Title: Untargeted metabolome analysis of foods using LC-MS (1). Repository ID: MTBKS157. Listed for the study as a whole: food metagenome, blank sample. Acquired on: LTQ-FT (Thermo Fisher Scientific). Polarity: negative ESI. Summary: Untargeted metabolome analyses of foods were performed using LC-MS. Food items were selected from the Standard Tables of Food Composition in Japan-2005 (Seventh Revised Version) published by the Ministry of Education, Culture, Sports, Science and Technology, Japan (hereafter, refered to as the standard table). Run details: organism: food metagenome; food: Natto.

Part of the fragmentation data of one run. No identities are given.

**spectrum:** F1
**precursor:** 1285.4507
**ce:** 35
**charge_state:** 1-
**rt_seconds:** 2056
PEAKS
1225.496 : 100
1153.398 : 61
1007.233 : 43
1255.490 : 10
1093.486 : 9
1165.395 : 8
989.200 : 4

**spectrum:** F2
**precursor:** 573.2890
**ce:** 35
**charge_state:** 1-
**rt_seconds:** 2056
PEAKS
555.346 : 100
554.478 : 41
563.533 : 36
556.426 : 23
241.210 : 10
529.328 : 10
543.458 : 9
355.253 : 8
525.345 : 7
244.169 : 7
528.233 : 6
295.216 : 6
511.410 : 4

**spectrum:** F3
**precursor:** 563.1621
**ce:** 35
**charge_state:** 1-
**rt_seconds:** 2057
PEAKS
419.198 : 100
461.187 : 36
501.314 : 8

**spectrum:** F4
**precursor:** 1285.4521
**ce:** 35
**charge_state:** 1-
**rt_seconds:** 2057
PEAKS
1225.462 : 100
1153.360 : 57
1007.370 : 36
1255.303 : 9
1093.459 : 5
1165.459 : 5
483.221 : 4

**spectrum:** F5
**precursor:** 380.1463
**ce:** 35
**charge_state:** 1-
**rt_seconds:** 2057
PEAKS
350.175 : 100
180.109 : 6
362.200 : 4

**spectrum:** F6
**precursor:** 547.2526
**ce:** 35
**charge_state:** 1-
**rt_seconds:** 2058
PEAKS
517.276 : 100
528.303 : 23
529.314 : 15
299.247 : 9
329.172 : 7

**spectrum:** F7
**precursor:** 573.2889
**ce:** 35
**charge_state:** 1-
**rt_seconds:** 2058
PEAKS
555.375 : 100
554.478 : 62
563.487 : 47
556.331 : 29
241.120 : 15
355.327 : 13
528.357 : 13
529.465 : 13
543.383 : 12
525.364 : 11
244.189 : 9
295.220 : 7
301.303 : 5
511.331 : 5
542.383 : 5
243.182 : 4

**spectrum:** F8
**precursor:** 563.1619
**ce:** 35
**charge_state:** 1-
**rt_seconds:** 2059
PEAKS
419.195 : 100
461.238 : 33
501.134 : 9

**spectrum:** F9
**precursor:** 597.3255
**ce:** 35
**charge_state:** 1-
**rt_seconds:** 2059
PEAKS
482.379 : 100
238.066 : 48
579.328 : 21
578.352 : 16
353.288 : 12
242.194 : 11
256.141 : 9
552.307 : 5
553.484 : 4
223.113 : 4

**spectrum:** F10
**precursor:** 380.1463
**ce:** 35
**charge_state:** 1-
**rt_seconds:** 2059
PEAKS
350.215 : 100
180.099 : 6

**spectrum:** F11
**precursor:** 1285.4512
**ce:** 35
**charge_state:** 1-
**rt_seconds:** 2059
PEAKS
1225.408 : 100
1153.456 : 53
1007.288 : 34
1255.367 : 7
1165.425 : 5
1093.386 : 5

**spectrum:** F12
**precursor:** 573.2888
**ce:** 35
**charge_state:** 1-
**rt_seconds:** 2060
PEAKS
555.362 : 100
554.543 : 56
563.589 : 45
556.410 : 25
241.158 : 15
529.418 : 12
543.474 : 11
355.249 : 10
295.181 : 9
525.309 : 9
528.332 : 7
244.153 : 7
542.448 : 6
301.284 : 5
511.396 : 4
537.366 : 4
243.248 : 4
